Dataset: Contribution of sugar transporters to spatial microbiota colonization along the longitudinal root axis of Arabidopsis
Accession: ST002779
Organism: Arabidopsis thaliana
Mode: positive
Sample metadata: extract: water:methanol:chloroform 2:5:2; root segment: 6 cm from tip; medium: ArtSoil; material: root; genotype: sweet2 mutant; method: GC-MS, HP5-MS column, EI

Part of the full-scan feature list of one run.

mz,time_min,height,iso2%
387.1,17.84,1.2e4,25
247.1,17.84,5.2e3,-
157.0,17.84,3.1e3,-
314.1,17.84,2.8e3,-
129.0,17.91,1.2e4,-
160.0,17.91,1.1e4,-
191.0,17.91,6.6e3,-
204.1,17.91,6.3e3,-
103.0,17.91,5.8e3,-
205.0,17.91,3.4e3,-
231.0,17.91,3.3e3,-
189.0,17.91,3.2e3,-
192.9,17.91,2.6e3,-
243.0,17.91,2.2e3,-
217.1,17.92,1.8e4,13
315.1,17.92,1.4e4,17
357.1,17.92,1.3e4,19
131.0,17.92,9.4e3,-
133.0,17.92,8.4e3,-
471.2,17.92,5.8e3,27
331.1,17.92,5.2e3,-
210.9,17.92,3.9e3,-
101.0,17.92,3.8e3,-
116.0,17.92,3.7e3,-
230.1,17.92,3.7e3,-
186.1,17.92,3.1e3,-
203.0,17.92,3.0e3,-
89.0,17.92,2.9e3,-
143.0,17.92,2.4e3,-
105.0,17.92,2.3e3,-
305.1,17.92,2.1e3,-
158.0,17.92,2.1e3,-
157.0,17.92,6.9e3,-
314.1,17.92,6.4e3,-
161.0,17.92,5.8e3,-
117.0,17.92,4.2e3,-
283.0,17.92,2.9e3,-
135.0,17.92,2.4e3,-
407.2,17.92,2.4e3,24
225.0,17.92,2.2e3,-
470.2,17.99,4.7e3,20
322.0,17.99,2.2e3,13
285.2,18.02,3.2e3,-
315.0,18.05,3.8e3,-
357.1,18.05,2.9e3,17
387.1,18.05,8.6e3,25
247.0,18.05,3.9e3,-
157.0,18.05,2.3e3,-
299.0,18.05,1.0e4,17
129.0,18.11,6.2e3,-
217.1,18.18,1.3e4,-
204.1,18.18,8.4e3,-
219.0,18.18,3.2e3,-
305.1,18.18,2.4e3,-
292.1,18.18,3.7e3,16
375.1,18.18,2.1e3,-
239.1,18.21,8.2e3,7
505.1,18.24,7.7e3,18
415.1,18.24,5.9e3,-
369.1,18.24,5.7e3,24
401.0,18.24,5.4e3,-
265.0,18.24,3.8e3,-
325.0,18.24,3.8e3,-
416.0,18.24,3.0e3,-
145.0,18.24,2.8e3,-
417.0,18.24,2.3e3,16
295.1,18.24,1.3e4,20
341.0,18.24,1.3e4,26
267.0,18.24,6.9e3,-
327.0,18.24,5.3e3,28
218.1,18.24,4.7e3,-
399.0,18.24,2.8e3,-
279.0,18.24,2.4e3,-
433.1,18.24,2.4e3,18
475.0,18.24,2.3e3,-
268.0,18.24,2.3e3,-
191.1,18.25,1.5e4,18
205.1,18.25,9.6e3,-
319.1,18.25,5.9e3,17
305.1,18.25,4.7e3,-
262.1,18.25,4.7e3,-
219.1,18.25,3.0e3,-
103.0,18.25,7.3e3,-
204.1,18.25,7.0e3,-
307.1,18.25,6.0e3,15
259.1,18.25,5.3e3,16
421.2,18.25,5.2e3,22
189.0,18.25,2.8e3,-
97.0,18.25,2.1e3,-
217.1,18.25,1.7e4,-
331.1,18.25,1.1e4,21
145.0,18.36,2.6e3,-
117.0,18.37,6.5e3,-
369.3,18.37,5.9e3,10
132.0,18.37,4.1e3,-
218.1,18.37,4.2e3,-
146.0,18.37,2.2e3,-
205.0,18.41,3.1e3,-
319.1,18.41,2.6e3,-
307.1,18.42,3.1e3,18
331.1,18.42,2.8e3,-
331.1,18.47,3.0e3,-
307.1,18.47,2.4e3,-
182.0,18.49,2.5e3,-
197.0,18.52,4.4e3,18
331.1,18.52,3.5e3,-
270.0,18.52,2.1e3,-
271.0,18.53,2.1e3,-
233.1,18.53,2.0e3,-
305.1,18.55,2.8e3,-
192.0,18.55,2.4e3,-
299.1,18.56,1.8e4,14
217.1,18.56,1.3e4,-
191.0,18.56,9.1e3,-
389.1,18.56,5.3e3,18
387.1,18.56,9.6e3,-
343.1,18.56,2.5e3,-
246.1,18.56,2.5e3,-
433.2,18.56,2.3e3,-
332.1,18.56,2.3e3,-
204.1,18.56,7.8e3,-
105.0,18.58,2.8e3,-
129.0,18.59,4.1e3,-
91.0,18.60,3.2e3,-
221.1,18.63,1.1e4,18
295.1,18.63,5.6e3,19
369.1,18.64,3.3e3,-
355.0,18.64,2.0e3,-
204.1,18.65,1.5e4,10
361.1,18.65,5.2e3,23
205.1,18.77,3.4e3,-
360.1,18.77,3.4e3,-
430.2,18.78,3.7e3,24
165.1,18.89,4.0e3,-
205.1,18.95,6.0e3,-
206.0,18.95,2.5e3,-
361.2,18.96,1.2e4,19
275.1,18.96,2.7e3,19
169.0,18.96,2.4e3,-
215.1,19.01,3.0e3,-
407.1,19.01,3.5e3,15
289.1,19.01,3.2e3,-
259.0,19.01,2.3e3,23
130.1,19.04,6.8e3,-
143.0,19.04,4.1e3,-
101.0,19.04,2.1e3,-
117.1,19.04,1.7e4,-
191.0,19.04,1.4e4,-
129.0,19.04,9.5e3,-
319.1,19.04,8.3e3,-
231.1,19.04,7.7e3,-
103.0,19.04,7.1e3,-
245.1,19.04,6.4e3,-
157.0,19.04,5.8e3,-
183.0,19.04,5.4e3,-
219.1,19.04,5.1e3,-
189.0,19.04,5.0e3,-
155.1,19.04,4.6e3,-
229.1,19.04,4.1e3,-
115.0,19.04,3.7e3,-
232.1,19.04,3.5e3,-
320.1,19.04,3.2e3,-
83.0,19.04,3.1e3,-
159.0,19.04,2.7e3,-
233.0,19.04,2.1e3,-
383.4,19.04,1.0e4,11
218.1,19.04,9.6e3,-
257.1,19.04,6.0e3,-
247.1,19.04,2.6e3,-
97.0,19.04,2.6e3,-
116.0,19.06,3.6e3,-
149.0,19.10,1.2e4,-
167.0,19.10,3.3e3,-
84.1,19.10,2.3e3,-
243.1,19.10,4.7e3,-
100.0,19.10,2.3e3,-
172.1,19.11,9.5e3,9
169.0,19.11,5.9e3,-
271.0,19.11,5.0e3,-
289.1,19.11,3.5e3,-
200.0,19.11,3.5e3,-
319.1,19.11,3.0e3,-
331.1,19.11,2.8e3,-
156.0,19.11,2.0e3,-
339.0,19.13,3.6e3,-
341.0,19.13,1.7e4,25
267.0,19.13,8.4e3,24
415.0,19.13,8.4e3,-
369.1,19.13,7.6e3,-
401.0,19.13,7.5e3,28
505.1,19.13,7.2e3,19
327.0,19.13,7.0e3,27
324.9,19.13,5.1e3,-
265.0,19.13,5.0e3,-
279.0,19.13,3.5e3,-
145.0,19.13,3.1e3,-
417.0,19.13,2.8e3,16
461.0,19.13,2.5e3,-
489.1,19.13,2.3e3,-
146.1,19.13,2.1e3,-
205.1,19.13,6.3e3,-
370.1,19.13,3.5e3,-
399.0,19.13,3.3e3,-
577.2,19.13,2.5e3,-
475.0,19.13,2.4e3,-
371.1,19.14,2.4e3,-
205.0,19.26,3.7e3,-
305.1,19.26,2.3e3,-
232.0,19.26,2.1e3,-
217.1,19.26,1.4e4,-
204.1,19.26,1.2e4,-
175.0,19.26,2.6e3,-
361.1,19.27,4.0e3,-
183.0,19.28,2.2e3,-
331.1,19.28,2.3e3,-
219.0,19.29,2.5e3,-
206.1,19.31,2.2e3,-
91.0,19.32,2.9e3,-
371.3,19.33,3.3e3,-
361.2,19.46,4.8e3,18
267.0,19.46,3.4e3,-
295.1,19.51,5.0e3,27
158.0,19.51,2.0e3,-
221.0,19.51,1.0e4,17
355.1,19.51,3.7e3,25
369.1,19.51,2.9e3,-
142.1,19.51,2.6e3,-
218.1,19.51,1.1e4,-
246.1,19.51,9.9e3,13
232.1,19.51,8.3e3,9
128.0,19.51,3.6e3,-
260.1,19.51,3.1e3,-
373.2,19.51,3.0e3,-
273.1,19.51,2.8e3,-
283.0,19.51,2.5e3,-
345.2,19.52,4.9e3,21
157.0,19.52,2.3e3,-
219.1,19.56,5.7e3,-
117.0,19.58,1.0e4,-
129.0,19.58,5.4e3,-
397.3,19.59,7.7e3,10
132.0,19.59,5.7e3,-
145.0,19.59,4.4e3,-
204.1,19.67,7.7e3,-
204.1,19.76,9.4e3,-
227.1,19.76,4.8e3,20
361.2,19.76,2.4e3,-
331.1,19.76,2.2e3,-
129.1,19.77,1.1e4,-
332.1,19.77,3.2e3,-
319.1,19.80,2.4e3,-
163.0,19.96,8.9e3,19
153.0,19.96,6.6e3,-
167.0,19.96,3.3e3,-
67.0,19.96,2.7e3,-
206.1,19.96,1.8e4,-
247.1,19.96,1.7e4,21
306.1,19.96,1.6e4,-
232.1,19.96,1.5e4,-
241.1,19.96,1.4e4,-
190.1,19.96,1.4e4,-
101.0,19.96,1.2e4,-
183.0,19.96,1.1e4,-
227.1,19.96,1.1e4,-
317.1,19.96,9.9e3,-
177.0,19.96,9.8e3,21
81.0,19.96,9.5e3,-
142.1,19.96,9.3e3,-
199.1,19.96,9.1e3,-
292.1,19.96,8.9e3,-
113.0,19.96,8.7e3,-
141.0,19.96,8.2e3,-
201.0,19.96,7.7e3,-
109.0,19.96,7.5e3,-
116.0,19.96,6.6e3,-
156.1,19.96,6.2e3,-
181.0,19.96,5.1e3,-
202.1,19.96,4.9e3,-
139.0,19.96,4.8e3,-
187.0,19.96,4.6e3,-
277.1,19.96,4.5e3,-
263.1,19.96,4.4e3,-
151.0,19.96,4.3e3,-
234.0,19.96,4.2e3,-
373.1,19.96,4.1e3,-
85.0,19.96,4.0e3,-
83.0,19.96,4.0e3,-
335.2,19.96,4.0e3,26
275.1,19.96,3.9e3,-
87.0,19.96,3.9e3,-
228.1,19.96,3.9e3,-
99.0,19.96,3.6e3,-
460.9,19.96,3.3e3,-
256.0,19.96,3.1e3,-
235.1,19.96,3.0e3,-
184.0,19.96,2.7e3,-
239.0,19.96,2.6e3,-
61.0,19.96,2.4e3,-
182.0,19.96,2.3e3,-
114.0,19.96,2.1e3,-
481.2,19.96,2.1e3,25
174.0,19.96,2.1e3,-
347.1,19.96,1.8e4,28
369.1,19.96,1.6e4,26
233.1,19.96,1.3e4,-
267.0,19.96,1.3e4,24
293.1,19.96,1.3e4,-
69.0,19.96,1.3e4,-
435.2,19.96,1.3e4,-
145.0,19.96,1.1e4,-
265.0,19.96,9.4e3,-
173.0,19.96,8.5e3,-
307.1,19.96,8.2e3,-
303.1,19.96,7.8e3,-
175.0,19.96,7.7e3,-
115.0,19.96,7.5e3,-
89.0,19.96,7.3e3,-
102.1,19.96,7.3e3,-
255.1,19.96,7.3e3,-
505.2,19.96,6.9e3,22
279.1,19.96,6.6e3,-
289.1,19.96,6.3e3,-
325.0,19.96,6.1e3,-
242.1,19.96,5.8e3,-
318.1,19.96,5.6e3,-
304.1,19.96,5.5e3,-
463.2,19.96,4.9e3,-
359.1,19.96,4.7e3,-
416.0,19.96,4.6e3,-
464.2,19.96,4.3e3,-
399.0,19.96,4.2e3,-
374.2,19.96,3.8e3,-
327.9,19.96,3.6e3,-
475.0,19.96,3.4e3,-
308.1,19.96,3.0e3,-
154.0,19.96,2.9e3,-
465.2,19.96,2.8e3,-
377.1,19.96,2.8e3,-
88.0,19.96,2.5e3,-
413.1,19.96,2.2e3,-
353.0,19.96,2.2e3,-
401.0,19.97,1.0e4,-
415.1,19.97,1.0e4,-
327.0,19.97,8.4e3,-
161.0,19.97,5.4e3,-
185.0,19.97,4.1e3,-
339.0,19.97,3.9e3,-
403.0,19.97,3.7e3,-
417.1,19.97,3.4e3,26
467.2,19.97,3.2e3,-
266.0,19.97,3.2e3,-
278.1,19.97,2.4e3,-
325.9,19.97,2.3e3,-
290.1,19.97,2.3e3,-
400.0,19.97,2.2e3,-
577.2,19.97,2.1e3,-
489.1,19.97,3.4e3,-
280.1,19.97,2.7e3,-
459.0,19.97,2.2e3,-
197.0,19.98,1.3e4,-
270.1,19.98,4.8e3,-
285.1,20.00,2.7e3,-
284.1,20.00,7.9e3,-
213.1,20.01,4.6e3,-
111.1,20.01,4.2e3,-
70.0,20.01,2.3e3,-
112.1,20.01,2.1e3,-
239.2,20.02,1.7e4,-
201.1,20.02,8.6e3,-
313.2,20.02,6.7e3,-
329.2,20.02,5.1e3,-
83.0,20.02,3.8e3,-
71.1,20.02,3.3e3,-
97.1,20.02,3.3e3,-
159.0,20.02,3.0e3,-
98.0,20.02,2.9e3,-
84.0,20.02,2.1e3,-
95.0,20.02,2.9e3,-
139.1,20.02,2.1e3,-
417.2,20.02,3.0e3,26
70.1,20.10,3.5e3,-
131.0,20.10,1.1e4,-
201.1,20.10,1.0e4,-
313.2,20.10,8.3e3,14
213.1,20.10,5.5e3,-
145.1,20.10,5.0e3,-
71.1,20.10,4.9e3,-
97.1,20.10,4.8e3,-
159.1,20.10,4.2e3,-
132.0,20.10,4.2e3,-
247.1,20.10,3.8e3,-
231.1,20.10,3.3e3,-
113.1,20.10,3.0e3,-
246.1,20.10,2.9e3,-
172.0,20.10,2.8e3,-
202.1,20.10,2.7e3,-
469.4,20.10,2.5e3,-
329.2,20.11,8.0e3,-
83.1,20.11,5.9e3,-
95.1,20.11,4.3e3,-
